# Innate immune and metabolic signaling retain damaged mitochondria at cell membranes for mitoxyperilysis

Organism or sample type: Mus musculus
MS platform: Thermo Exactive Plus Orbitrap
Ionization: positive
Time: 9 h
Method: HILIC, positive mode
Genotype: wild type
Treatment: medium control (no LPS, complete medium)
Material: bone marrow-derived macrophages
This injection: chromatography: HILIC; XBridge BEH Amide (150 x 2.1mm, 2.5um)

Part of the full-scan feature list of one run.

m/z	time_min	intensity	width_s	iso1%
112.1120	14.31	4.3e5	23	-
75.0998	14.31	3.6e5	44	-
733.9549	14.31	2.9e5	16	46
238.0610	14.31	2.7e5	18	-
136.0756	14.31	2.6e5	30	-
787.9578	14.31	2.5e5	14	111
191.0483	14.35	1.1e6	14	-
132.1418	14.35	8.1e5	14	-
158.1650	14.35	6.0e5	28	-
90.0630	14.35	5.5e5	90	-
433.3303	14.35	4.1e5	335	-
192.0654	14.35	3.3e5	11	-
176.0655	14.35	3.0e5	14	-
812.9636	14.35	2.9e5	16	79
123.0803	14.35	2.3e5	23	-
836.9615	14.35	2.2e5	11	150
177.0433	14.39	2.2e6	14	-
223.9979	14.39	1.6e6	14	-
433.2468	14.39	1.2e6	11	-
265.0242	14.39	9.9e5	14	-
209.0918	14.39	8.3e5	11	-
86.1173	14.39	5.3e5	9	-
154.0836	14.39	5.3e5	14	-
225.9933	14.39	5.1e5	14	-
825.9729	14.39	4.7e5	16	71
773.9425	14.39	4.2e5	9	-
805.9760	14.39	2.8e5	14	-
132.0608	14.39	2.7e5	11	-
132.1188	14.39	2.6e5	11	-
132.0853	14.39	2.5e5	9	-
145.1699	14.39	2.4e5	37	-
97.0647	14.39	2.3e5	16	-
104.0705	14.39	2.3e5	16	-
292.1019	14.42	2.4e6	14	13
222.0968	14.42	2.3e6	9	-
126.0549	14.42	1.3e6	11	-
133.0989	14.42	1.3e6	14	-
678.9006	14.42	1.3e6	9	58
770.9178	14.42	1.2e6	9	86
168.0653	14.42	1.1e6	11	-
